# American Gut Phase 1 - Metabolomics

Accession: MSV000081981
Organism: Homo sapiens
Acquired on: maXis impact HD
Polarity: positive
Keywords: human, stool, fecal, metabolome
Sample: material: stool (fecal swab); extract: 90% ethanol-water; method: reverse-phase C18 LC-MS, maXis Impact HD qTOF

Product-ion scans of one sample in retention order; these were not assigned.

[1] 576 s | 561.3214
| m/z | rel. int. |
|---|---|
| 87.0444 | 49 |
| 87.0603 | 41 |
| 98.9859 | 45 |
| 124.0930 | 305 |
| 125.0840 | 142 |
| 131.0840 | 55 |
| 253.1335 | 41 |
| 282.2867 | 138 |
| 293.2025 | 33 |
| 299.3081 | 37 |
| 309.3294 | 39 |
| 310.3122 | 224 |
| 357.1886 | 35 |
| 363.2626 | 41 |
| 399.2369 | 35 |
| 411.2723 | 31 |
| 458.2870 | 43 |
| 458.5166 | 33 |
| 508.1093 | 31 |
| 514.4109 | 47 |
| 515.3251 | 114 |
| 515.3655 | 73 |
| 516.3230 | 37 |
| 542.4002 | 35 |
| 558.4429 | 55 |
| 558.5346 | 41 |
| 559.1634 | 57 |
| 559.3802 | 602 |
| 559.4556 | 134 |
| 559.5164 | 90 |
| 559.7422 | 37 |
| 561.3277 | 999 |

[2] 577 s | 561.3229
| m/z | rel. int. |
|---|---|
| 110.1091 | 76 |
| 124.0879 | 310 |
| 125.0921 | 45 |
| 135.1019 | 68 |
| 175.1365 | 43 |
| 195.1184 | 64 |
| 248.9350 | 43 |
| 262.8186 | 49 |
| 281.1727 | 55 |
| 281.2866 | 45 |
| 282.2762 | 131 |
| 284.2700 | 47 |
| 299.3138 | 47 |
| 303.6680 | 62 |
| 307.3026 | 33 |
| 309.3258 | 62 |
| 310.3097 | 142 |
| 311.2980 | 39 |
| 327.3380 | 103 |
| 336.7455 | 68 |
| 416.3021 | 41 |
| 469.3188 | 70 |
| 510.9746 | 57 |
| 513.3331 | 66 |
| 515.3208 | 121 |
| 516.3199 | 70 |
| 559.3804 | 999 |
| 559.5173 | 152 |
| 559.8166 | 39 |
| 561.3237 | 977 |

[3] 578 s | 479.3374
| m/z | rel. int. |
|---|---|
| 88.0472 | 79 |
| 89.0611 | 82 |
| 92.9892 | 72 |
| 98.9856 | 999 |
| 124.1221 | 51 |
| 124.9403 | 184 |
| 153.1664 | 85 |
| 156.1395 | 51 |
| 163.0152 | 46 |
| 168.1430 | 49 |
| 186.1868 | 56 |
| 191.1770 | 46 |
| 191.7818 | 74 |
| 228.2342 | 494 |
| 255.9556 | 95 |
| 256.2626 | 128 |
| 257.2668 | 74 |
| 267.1806 | 154 |
| 283.2673 | 69 |
| 284.2881 | 67 |
| 285.1852 | 51 |
| 311.1360 | 87 |
| 311.2920 | 61 |
| 326.3411 | 82 |
| 375.3873 | 69 |
| 401.3993 | 61 |
| 436.3915 | 44 |
| 438.3322 | 56 |
| 449.3430 | 95 |
| 459.2747 | 46 |
| 474.8470 | 51 |
| 476.4204 | 56 |
| 477.2433 | 92 |
| 477.4269 | 56 |

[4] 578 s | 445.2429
| m/z | rel. int. |
|---|---|
| 137.0853 | 63 |
| 165.0893 | 51 |
| 205.0186 | 39 |
| 225.0159 | 65 |
| 341.1884 | 49 |
| 342.2002 | 55 |
| 399.2372 | 158 |
| 400.2603 | 41 |
| 443.2208 | 41 |
| 443.3409 | 260 |
| 445.2466 | 999 |

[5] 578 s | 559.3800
| m/z | rel. int. |
|---|---|
| 87.0477 | 159 |
| 88.0442 | 70 |
| 100.0849 | 52 |
| 117.0901 | 44 |
| 124.0886 | 105 |
| 155.0642 | 38 |
| 158.0609 | 66 |
| 190.9244 | 42 |
| 223.2224 | 40 |
| 233.1726 | 58 |
| 261.1668 | 74 |
| 268.8734 | 46 |
| 284.0534 | 40 |
| 284.2620 | 70 |
| 308.2371 | 46 |
| 311.2812 | 52 |
| 355.2460 | 66 |
| 402.2118 | 34 |
| 429.2602 | 62 |
| 457.2879 | 58 |
| 479.1727 | 68 |
| 479.3045 | 64 |
| 515.1189 | 68 |
| 515.3148 | 139 |
| 516.3210 | 86 |
| 536.3646 | 60 |
| 543.3538 | 42 |
| 556.3690 | 64 |
| 556.5585 | 54 |
| 557.3151 | 34 |
| 557.3680 | 117 |
| 557.4534 | 32 |
| 559.3854 | 999 |

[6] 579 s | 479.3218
| m/z | rel. int. |
|---|---|
| 95.0852 | 72 |
| 98.9859 | 593 |
| 116.9918 | 208 |
| 138.9071 | 117 |
| 228.2329 | 340 |
| 234.2043 | 114 |
| 254.2545 | 78 |
| 256.2621 | 217 |
| 267.1598 | 69 |
| 285.2976 | 78 |
| 311.1233 | 132 |
| 382.3757 | 75 |
| 382.7063 | 87 |
| 417.6501 | 87 |
| 427.8214 | 99 |
| 432.2689 | 96 |
| 435.3664 | 180 |
| 436.3653 | 60 |
| 474.8835 | 90 |
| 476.5829 | 60 |
| 477.2848 | 66 |
| 479.3253 | 999 |

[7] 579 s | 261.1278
| m/z | rel. int. |
|---|---|
| 148.0773 | 94 |
| 162.0964 | 69 |
| 165.1672 | 72 |
| 220.8700 | 66 |
| 239.2117 | 109 |
| 261.1318 | 999 |

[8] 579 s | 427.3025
| m/z | rel. int. |
|---|---|
| 81.0715 | 55 |
| 83.0900 | 53 |
| 90.9761 | 77 |
| 109.0981 | 53 |
| 163.1136 | 63 |
| 205.1163 | 42 |
| 229.2650 | 66 |
| 230.9423 | 90 |
| 380.3357 | 87 |
| 384.8964 | 77 |
| 425.1851 | 50 |
| 425.3163 | 55 |
| 425.4466 | 45 |
| 427.3033 | 999 |

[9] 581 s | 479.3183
| m/z | rel. int. |
|---|---|
| 86.1059 | 85 |
| 98.9846 | 999 |
| 116.1100 | 51 |
| 116.9940 | 68 |
| 140.0112 | 70 |
| 142.9395 | 73 |
| 177.1082 | 46 |
| 214.2218 | 60 |
| 220.9994 | 85 |
| 227.1995 | 70 |
| 229.2390 | 97 |
| 242.2520 | 82 |
| 256.2702 | 106 |
| 256.2900 | 106 |
| 257.2715 | 135 |
| 267.1345 | 73 |
| 267.1826 | 116 |
| 269.1798 | 46 |
| 270.3099 | 60 |
| 275.1403 | 63 |
| 282.2800 | 48 |
| 284.2971 | 77 |
| 326.3416 | 51 |
| 332.3853 | 63 |
| 396.1344 | 70 |
| 399.1881 | 60 |
| 423.2449 | 56 |
| 435.3200 | 53 |
| 435.3512 | 119 |
| 436.0916 | 68 |
| 436.3672 | 116 |
| 459.2904 | 92 |
| 476.2934 | 63 |
| 476.4081 | 68 |
| 477.4299 | 94 |
| 479.3228 | 651 |

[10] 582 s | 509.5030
| m/z | rel. int. |
|---|---|
| 99.1170 | 55 |
| 113.1297 | 53 |
| 149.1311 | 53 |
| 193.9903 | 44 |
| 227.2193 | 63 |
| 249.1753 | 55 |
| 253.2706 | 133 |
| 254.2471 | 425 |
| 255.2128 | 48 |
| 256.2590 | 53 |
| 263.0916 | 53 |
| 271.2112 | 53 |
| 271.2756 | 107 |
| 274.2721 | 42 |
| 279.0814 | 53 |
| 281.2887 | 111 |
| 282.2814 | 587 |
| 283.1707 | 53 |
| 283.2809 | 160 |
| 299.3071 | 254 |
| 301.1613 | 44 |
| 310.3011 | 122 |
| 311.3193 | 124 |
| 327.2614 | 57 |
| 340.2961 | 57 |
| 341.0093 | 55 |
| 352.7901 | 44 |
| 357.3411 | 46 |
| 388.0401 | 53 |
| 471.0221 | 46 |
| 506.5358 | 133 |
| 507.2856 | 101 |
| 507.3210 | 72 |
| 507.8238 | 80 |
| 507.9310 | 48 |
| 509.5081 | 999 |

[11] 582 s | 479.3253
| m/z | rel. int. |
|---|---|
| 80.9508 | 44 |
| 98.9851 | 705 |
| 99.9866 | 48 |
| 124.9361 | 83 |
| 145.0916 | 53 |
| 178.1235 | 53 |
| 186.1872 | 44 |
| 193.0809 | 44 |
| 215.2305 | 85 |
| 228.2368 | 142 |
| 242.0970 | 72 |
| 267.1737 | 149 |
| 298.3166 | 53 |
| 311.1070 | 48 |
| 311.1402 | 59 |
| 311.2933 | 37 |
| 312.3235 | 75 |
| 393.2088 | 72 |
| 405.3281 | 39 |
| 421.7534 | 42 |
| 428.9792 | 57 |
| 435.3603 | 127 |
| 436.3440 | 46 |
| 436.5098 | 70 |
| 465.3911 | 83 |
| 466.3940 | 35 |
| 476.3017 | 116 |
| 476.4128 | 39 |
| 476.9437 | 55 |
| 477.4315 | 75 |
| 479.3241 | 999 |

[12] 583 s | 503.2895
| m/z | rel. int. |
|---|---|
| 117.0908 | 616 |
| 150.1285 | 765 |
| 219.0638 | 425 |
| 255.2322 | 468 |
| 306.0179 | 425 |
| 320.2511 | 446 |
| 333.1091 | 744 |
| 337.1393 | 362 |
| 353.2345 | 553 |
| 408.4209 | 510 |
| 438.1859 | 574 |
| 447.3977 | 425 |
| 457.2899 | 829 |
| 458.2821 | 510 |
| 458.3553 | 553 |
| 461.3466 | 425 |
| 462.4784 | 383 |
| 500.3806 | 468 |
| 501.3409 | 999 |

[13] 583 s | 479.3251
| m/z | rel. int. |
|---|---|
| 98.9853 | 676 |
| 99.9967 | 77 |
| 116.9888 | 55 |
| 116.9979 | 75 |
| 124.1155 | 89 |
| 124.9364 | 48 |
| 153.0090 | 58 |
| 228.2303 | 75 |
| 256.2672 | 338 |
| 267.1725 | 208 |
| 283.1654 | 58 |
| 309.1207 | 53 |
| 311.1291 | 51 |
| 312.1354 | 48 |
| 333.3096 | 53 |
| 363.6898 | 43 |
| 435.3136 | 43 |
| 435.3643 | 215 |
| 436.3592 | 58 |
| 437.3723 | 60 |
| 454.3740 | 53 |
| 476.3108 | 39 |
| 477.3960 | 104 |
| 477.4780 | 43 |
| 479.3230 | 999 |

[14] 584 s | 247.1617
| m/z | rel. int. |
|---|---|
| 124.0877 | 999 |
| 125.0684 | 41 |
| 125.0932 | 150 |
| 148.0871 | 71 |
| 175.0939 | 47 |
| 189.1207 | 99 |
| 213.8784 | 41 |
| 247.1638 | 154 |

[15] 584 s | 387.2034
| m/z | rel. int. |
|---|---|
| 87.0471 | 88 |
| 97.0677 | 38 |
| 125.0926 | 43 |
| 135.1174 | 45 |
| 136.1229 | 48 |
| 249.1288 | 34 |
| 253.9596 | 29 |
| 267.9385 | 70 |
| 283.1590 | 97 |
| 303.3157 | 68 |
| 338.3358 | 43 |
| 339.3565 | 64 |
| 341.1931 | 54 |
| 385.2139 | 50 |
| 385.2720 | 211 |
| 387.2007 | 999 |

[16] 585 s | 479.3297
| m/z | rel. int. |
|---|---|
| 98.9846 | 547 |
| 100.9882 | 42 |
| 142.9448 | 35 |
| 144.1428 | 42 |
| 154.0544 | 41 |
| 179.0739 | 42 |
| 228.2295 | 44 |
| 237.1046 | 48 |
| 251.0880 | 39 |
| 253.0464 | 60 |
| 255.2482 | 66 |
| 256.2643 | 62 |
| 257.2383 | 42 |
| 267.1705 | 122 |
| 268.1759 | 41 |
| 284.3101 | 58 |
| 292.2199 | 72 |
| 298.3207 | 52 |
| 311.1377 | 58 |
| 365.1639 | 48 |
| 422.3403 | 44 |
| 435.3742 | 62 |
| 465.0479 | 68 |
| 465.3801 | 62 |
| 465.5260 | 60 |
| 476.5052 | 44 |
| 477.4328 | 44 |
| 479.3284 | 999 |

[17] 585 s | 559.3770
| m/z | rel. int. |
|---|---|
| 87.0410 | 43 |
| 89.0608 | 29 |
| 124.0864 | 209 |
| 132.1062 | 45 |
| 140.9274 | 40 |
| 175.1363 | 33 |
| 177.1099 | 31 |
| 199.0277 | 49 |
| 203.1274 | 29 |
| 205.0889 | 29 |
| 257.0345 | 28 |
| 260.2381 | 29 |
| 261.1683 | 23 |
| 267.1737 | 35 |
| 281.2912 | 37 |
| 283.2517 | 35 |
| 301.3017 | 45 |
| 301.3564 | 32 |
| 320.9722 | 48 |
| 323.0320 | 24 |
| 357.0802 | 24 |
| 390.0780 | 21 |
| 417.2194 | 40 |
| 457.2782 | 37 |
| 473.2712 | 23 |
| 515.3292 | 44 |
| 515.3750 | 27 |
| 521.9705 | 25 |
| 556.3077 | 31 |
| 556.4319 | 39 |
| 556.5419 | 41 |
| 556.8353 | 43 |
| 557.3965 | 35 |
| 557.4472 | 24 |
| 557.5430 | 24 |
| 559.3802 | 999 |

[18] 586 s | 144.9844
| m/z | rel. int. |
|---|---|
| 121.9668 | 999 |
| 122.9729 | 48 |
| 131.9646 | 166 |
| 139.9836 | 33 |
| 144.9829 | 179 |

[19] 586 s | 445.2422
| m/z | rel. int. |
|---|---|
| 219.1416 | 37 |
| 232.1689 | 74 |
| 341.1965 | 78 |
| 341.2296 | 33 |
| 399.2372 | 119 |
| 400.2351 | 78 |
| 430.2345 | 66 |
| 443.1770 | 62 |
| 443.3274 | 290 |
| 445.2414 | 999 |

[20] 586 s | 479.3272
| m/z | rel. int. |
|---|---|
| 98.9848 | 718 |
| 124.9386 | 198 |
| 239.1560 | 84 |
| 267.1743 | 84 |
| 284.2950 | 148 |
| 311.1315 | 80 |
| 322.2559 | 91 |
| 327.3572 | 133 |
| 391.1753 | 72 |
| 420.3418 | 65 |
| 435.3748 | 122 |
| 461.2568 | 65 |
| 476.3731 | 68 |
| 476.8795 | 61 |
| 477.4227 | 84 |
| 477.4617 | 95 |
| 479.3218 | 999 |

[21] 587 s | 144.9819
| m/z | rel. int. |
|---|---|
| 121.9666 | 999 |
| 131.9637 | 189 |
| 144.9814 | 309 |

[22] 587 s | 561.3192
| m/z | rel. int. |
|---|---|
| 124.0891 | 246 |
| 125.0833 | 63 |
| 267.1613 | 63 |
| 282.2747 | 152 |
| 284.3094 | 80 |
| 298.1364 | 72 |
| 299.3149 | 77 |
| 310.3067 | 77 |
| 312.9821 | 41 |
| 382.3228 | 51 |
| 393.2639 | 80 |
| 425.2840 | 55 |
| 469.3127 | 77 |
| 473.5090 | 41 |
| 482.3654 | 60 |
| 514.3628 | 72 |
| 515.2605 | 77 |
| 515.3068 | 80 |
| 556.5539 | 43 |
| 558.7907 | 51 |
| 559.2816 | 55 |
| 559.3788 | 965 |
| 559.5191 | 215 |
| 561.3227 | 999 |

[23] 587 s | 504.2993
| m/z | rel. int. |
|---|---|
| 83.0742 | 360 |
| 132.9917 | 290 |
| 217.1103 | 465 |
| 226.2190 | 221 |
| 268.3080 | 232 |
| 317.2156 | 279 |
| 320.1362 | 314 |
| 324.3200 | 256 |
| 370.3218 | 256 |
| 399.2293 | 267 |
| 411.2610 | 221 |
| 415.2122 | 267 |
| 417.1278 | 407 |
| 426.1510 | 232 |
| 432.2444 | 244 |
| 447.2900 | 197 |
| 457.2941 | 999 |
| 484.5746 | 186 |
| 499.0478 | 197 |
| 501.0029 | 267 |
| 501.3106 | 476 |
| 501.3688 | 232 |
| 501.5407 | 244 |
| 502.3469 | 302 |
| 502.4330 | 186 |

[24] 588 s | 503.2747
| m/z | rel. int. |
|---|---|
| 124.0872 | 43 |
| 269.0016 | 33 |
| 311.2986 | 39 |
| 324.2230 | 33 |
| 344.1715 | 34 |
| 400.3842 | 31 |
| 412.2883 | 25 |
| 447.2728 | 27 |
| 457.2769 | 104 |
| 458.2791 | 33 |
| 478.8263 | 39 |
| 500.4685 | 31 |
| 501.3170 | 52 |
| 501.3438 | 82 |
| 501.3906 | 27 |
| 501.5062 | 39 |
| 503.2816 | 999 |

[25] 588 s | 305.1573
| m/z | rel. int. |
|---|---|
| 222.9660 | 55 |
| 265.1196 | 70 |
| 266.1225 | 90 |
| 303.1423 | 153 |
| 303.1949 | 52 |
| 305.1588 | 999 |

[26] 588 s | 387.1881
| m/z | rel. int. |
|---|---|
| 83.0850 | 225 |
| 205.1956 | 196 |
| 207.0322 | 235 |
| 279.0512 | 245 |
| 287.2914 | 245 |
| 329.1445 | 196 |
| 341.2028 | 617 |
| 385.2580 | 999 |
| 385.2847 | 833 |

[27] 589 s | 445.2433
| m/z | rel. int. |
|---|---|
| 241.1140 | 101 |
| 283.2549 | 107 |
| 310.1025 | 107 |
| 369.2213 | 144 |
| 399.2337 | 454 |
| 442.9596 | 128 |
| 443.1007 | 240 |
| 443.2357 | 123 |
| 443.2983 | 999 |

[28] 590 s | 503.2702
| m/z | rel. int. |
|---|---|
| 95.0843 | 343 |
| 167.9227 | 268 |
| 168.0776 | 387 |
| 204.1907 | 537 |
| 221.1154 | 283 |
| 278.0506 | 567 |
| 418.9893 | 283 |
| 426.3747 | 313 |
| 437.1889 | 462 |
| 457.2777 | 999 |
| 458.2722 | 268 |
| 459.1729 | 358 |
| 460.8410 | 417 |
| 478.3961 | 253 |
| 488.5007 | 358 |
| 488.9312 | 268 |
| 499.2482 | 358 |
| 501.2427 | 238 |
| 501.3221 | 462 |

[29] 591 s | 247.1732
| m/z | rel. int. |
|---|---|
| 80.9490 | 57 |
| 124.0881 | 999 |
| 125.0911 | 131 |
| 148.0902 | 81 |
| 164.1025 | 66 |
| 189.0480 | 30 |
| 189.1112 | 55 |
| 206.1528 | 132 |
| 245.3020 | 40 |

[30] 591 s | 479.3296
| m/z | rel. int. |
|---|---|
| 83.0868 | 201 |
| 98.9858 | 999 |
| 100.9882 | 170 |
| 122.0731 | 147 |
| 124.9350 | 333 |
| 180.1035 | 155 |
| 197.1186 | 186 |
| 227.1954 | 170 |
| 240.0047 | 163 |
| 242.2830 | 170 |
| 311.1362 | 627 |
| 338.2858 | 279 |
| 419.2392 | 224 |
| 435.3621 | 588 |
| 465.3464 | 147 |
| 476.4234 | 178 |
